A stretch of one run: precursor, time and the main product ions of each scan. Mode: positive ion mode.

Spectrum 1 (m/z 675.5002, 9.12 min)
675.5012:100.0

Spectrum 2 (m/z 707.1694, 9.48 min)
184.8882:1.0 / 223.0630:2.3 / 225.0479:1.2 / 266.9974:1.4 / 281.0477:1.1 / 283.0562:1.5 / 284.8131:1.3 / 285.0197:0.8 / 286.0060:1.1 / 299.0560:1.5 / 300.0666:0.8 / 301.0606:1.7 / 343.0149:1.4 / 355.0689:2.5 / 356.0688:3.3 / 357.0657:4.3 / 358.0565:0.9 / 359.0263:1.3 / 361.0271:1.7 / 371.1037:1.9 / 372.1040:1.3 / 431.0887:2.2 / 705.5129:0.8 / 707.1691:100.0

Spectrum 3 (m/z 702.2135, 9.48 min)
73.0465:9.4 / 147.0618:6.7 / 149.0439:10.2 / 207.0292:9.8 / 223.0642:36.6 / 224.0631:5.7 / 225.0451:12.5 / 226.0518:5.8 / 266.9957:16.8 / 267.9981:5.7 / 281.0512:24.1 / 282.0524:9.9 / 285.0089:20.2 / 297.0827:8.2 / 299.0623:20.9 / 300.0638:10.9 / 301.0571:4.5 / 341.0173:20.4 / 342.0206:9.6 / 343.0117:6.3 / 355.0703:100.0 / 356.0706:26.8 / 357.0691:27.8 / 358.0666:5.3 / 359.0269:33.9 / 360.0287:9.9 / 361.0230:5.9 / 371.1012:19.6 / 372.1027:10.0 / 373.0949:4.7 / 429.0917:28.4 / 430.0877:6.7 / 445.1261:6.9

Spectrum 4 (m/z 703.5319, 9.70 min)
140.0689:2.4 / 184.8917:3.3 / 284.8155:2.3 / 341.0162:2.1 / 355.0724:4.5 / 703.5323:100.0

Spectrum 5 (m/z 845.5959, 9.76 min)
227.2009:1.3 / 228.2048:0.8 / 845.5963:100.0

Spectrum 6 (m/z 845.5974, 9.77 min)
227.2018:1.3 / 228.2035:0.9 / 845.5971:100.0

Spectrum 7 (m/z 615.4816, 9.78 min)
90.9776:4.1 / 184.8871:6.4 / 190.9030:3.3 / 266.9993:3.4 / 540.0134:3.2 / 615.4803:100.0

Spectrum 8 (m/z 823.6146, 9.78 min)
227.1998:100.0 / 228.2035:23.1 / 284.8137:6.2 / 821.6061:27.6

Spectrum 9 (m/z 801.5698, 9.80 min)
227.2012:0.9 / 801.5704:100.0

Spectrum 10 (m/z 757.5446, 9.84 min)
757.5444:100.0

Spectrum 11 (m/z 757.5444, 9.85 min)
227.2003:0.5 / 757.5441:100.0

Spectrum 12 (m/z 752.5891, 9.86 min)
227.2002:100.0 / 228.2046:15.3 / 709.3799:4.4 / 752.5910:4.2

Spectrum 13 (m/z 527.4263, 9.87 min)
184.8884:5.9 / 190.9027:11.9 / 525.2725:3.1 / 527.4275:100.0

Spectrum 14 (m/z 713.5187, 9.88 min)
227.2042:0.5 / 713.5177:100.0

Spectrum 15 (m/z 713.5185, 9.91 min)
713.5175:100.0

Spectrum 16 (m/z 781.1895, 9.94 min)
167.0547:2.2 / 277.1437:2.0 / 281.0496:2.3 / 283.0486:2.0 / 284.8147:2.0 / 285.0006:1.8 / 299.0653:2.2 / 300.0635:1.9 / 301.0610:1.9 / 342.7751:4.7 / 355.0715:6.0 / 356.0719:7.7 / 357.0723:5.2 / 358.0670:3.2 / 359.0250:2.5 / 360.0346:2.0 / 361.0221:2.8 / 372.1006:2.4 / 373.1075:2.4 / 430.0884:2.1 / 432.0932:1.9 / 438.1982:1.9 / 781.1873:100.0

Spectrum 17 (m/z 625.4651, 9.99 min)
477.9902:4.3 / 540.0058:13.2 / 558.0170:4.2 / 622.0290:100.0 / 623.0320:23.1 / 625.4650:70.1

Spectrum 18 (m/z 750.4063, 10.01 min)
709.3830:100.0 / 710.3854:56.7 / 711.3783:61.1 / 712.3842:20.5

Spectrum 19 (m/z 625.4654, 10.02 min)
477.9901:4.4 / 540.0068:11.1 / 622.0290:88.0 / 623.0325:19.6 / 625.4654:100.0

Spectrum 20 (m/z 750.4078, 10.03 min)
709.3816:100.0 / 710.3839:48.5 / 711.3813:48.1 / 712.3834:16.5

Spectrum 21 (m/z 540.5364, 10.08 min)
256.2642:93.5 / 257.2685:9.0 / 274.2726:4.4 / 282.2795:36.9 / 283.2652:41.8 / 284.2955:47.6 / 285.2997:16.3 / 311.2949:54.5 / 312.2978:5.2 / 371.1708:10.3 / 537.3459:6.0 / 538.3358:5.2 / 540.5385:100.0

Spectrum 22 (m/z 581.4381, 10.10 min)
80.9478:5.6 / 184.8850:3.4 / 282.2769:3.6 / 284.8112:1.8 / 296.2635:2.3 / 297.2877:2.3 / 299.3052:1.7 / 310.3127:2.9 / 325.2958:1.9 / 327.3348:2.4 / 330.8666:2.1 / 354.0631:2.5 / 371.1618:1.7 / 558.0159:1.7 / 578.6598:2.0 / 579.3604:3.5 / 581.4384:100.0

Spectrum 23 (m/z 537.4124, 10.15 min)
80.9475:2.4 / 158.9622:1.1 / 184.8898:2.0 / 198.8632:2.0 / 256.2643:13.4 / 257.2663:2.8 / 274.2751:1.7 / 281.2942:2.8 / 282.2785:8.2 / 283.2636:8.6 / 284.2943:9.4 / 284.8114:2.4 / 285.2917:1.0 / 299.3097:1.6 / 311.2958:15.2 / 312.3010:1.4 / 318.7940:1.8 / 355.0689:1.1 / 381.8052:1.1 / 408.7906:1.1 / 426.8037:1.2 / 535.3181:2.1 / 537.4134:100.0

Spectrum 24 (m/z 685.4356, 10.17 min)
184.8852:5.5 / 190.9013:15.0 / 284.8181:11.5 / 343.7681:5.9 / 683.4193:6.7 / 685.4354:100.0

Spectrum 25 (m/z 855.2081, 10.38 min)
73.0472:4.1 / 147.0647:3.3 / 149.0446:5.9 / 221.0854:2.9 / 223.0626:6.2 / 224.0600:3.1 / 225.0572:3.3 / 268.0029:3.0 / 281.0533:8.5 / 282.0512:3.6 / 283.0511:2.7 / 285.0089:6.4 / 286.0091:3.8 / 299.0619:2.4 / 300.0635:7.3 / 301.0574:6.4 / 341.0244:5.6 / 342.0223:2.7 / 355.0698:20.4 / 356.0676:16.0 / 357.0667:14.1 / 358.0714:2.6 / 359.0304:4.7 / 359.0631:2.9 / 360.0325:4.9 / 371.1014:11.5 / 372.0992:4.9 / 373.1010:8.0 / 429.0899:3.3 / 430.0880:6.1 / 431.0809:3.3 / 445.1149:3.0 / 855.2061:100.0

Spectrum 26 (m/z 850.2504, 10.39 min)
190.9009:6.1 / 207.0308:6.3 / 221.0829:6.9 / 223.0623:16.9 / 224.0618:4.4 / 225.0407:5.2 / 266.9992:9.8 / 281.0485:21.6 / 282.0547:5.8 / 283.0453:4.4 / 285.0097:15.8 / 286.0111:5.2 / 297.0809:12.9 / 299.0627:18.0 / 300.0646:5.5 / 301.0589:7.3 / 341.0227:13.9 / 342.0176:10.2 / 355.0695:100.0 / 356.0698:25.7 / 357.0675:13.9 / 358.0683:6.8 / 359.0301:22.6 / 361.0277:6.1 / 371.1011:25.6 / 372.1029:8.7 / 373.0920:12.8 / 416.0353:4.4 / 429.0858:13.8 / 430.0840:10.6 / 431.0852:5.3 / 445.1131:14.4 / 446.1136:5.1 / 447.1282:5.1

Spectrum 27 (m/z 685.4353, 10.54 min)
80.9475:3.2 / 158.9630:4.9 / 190.9017:4.0 / 284.8239:2.6 / 685.4382:100.0

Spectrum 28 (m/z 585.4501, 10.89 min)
80.9469:6.7 / 90.9778:1.9 / 158.9651:1.7 / 196.8678:1.8 / 206.8940:2.3 / 216.9194:2.6 / 299.1196:1.9 / 475.9909:1.6 / 529.3861:4.6 / 530.3846:3.5 / 558.0267:2.3 / 582.3696:1.8 / 583.2842:1.7 / 585.4488:100.0

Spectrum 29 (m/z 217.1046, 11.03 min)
80.9475:10.4 / 82.9448:5.5 / 133.9307:10.6 / 134.0706:8.1 / 217.1043:100.0

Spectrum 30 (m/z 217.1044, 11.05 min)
80.9475:10.1 / 82.9455:4.9 / 133.9302:10.3 / 217.1042:100.0

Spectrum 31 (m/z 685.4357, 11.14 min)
685.4362:100.0

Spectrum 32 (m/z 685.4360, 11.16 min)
685.4358:100.0

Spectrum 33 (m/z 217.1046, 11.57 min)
80.9472:14.2 / 133.9299:9.8 / 135.9261:5.0 / 217.1042:100.0

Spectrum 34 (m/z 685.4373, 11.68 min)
90.9768:1.5 / 140.9733:0.8 / 158.9642:2.6 / 216.9232:2.0 / 226.9500:1.9 / 685.4365:100.0

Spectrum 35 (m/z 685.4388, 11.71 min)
90.9767:2.0 / 158.9642:1.3 / 216.9220:2.1 / 226.9508:1.7 / 243.9402:0.9 / 685.4359:100.0

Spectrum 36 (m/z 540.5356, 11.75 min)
256.2639:39.6 / 257.2671:7.2 / 281.2957:16.1 / 282.2784:100.0 / 283.2742:28.8 / 284.2914:21.3 / 299.3072:14.5 / 300.3097:8.2 / 311.2943:23.5 / 312.2996:8.9 / 537.2514:5.3 / 538.5338:4.0 / 540.5367:46.9

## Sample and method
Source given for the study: Marine Sediment
Instrument: impact
Sample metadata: material: marine reef sediment; method: C18 RP-UHPLC, positive mode, Bruker maXis Impact; extract: 50% methanol
Study: SEED Sediment Samples Dec 2018
Accession: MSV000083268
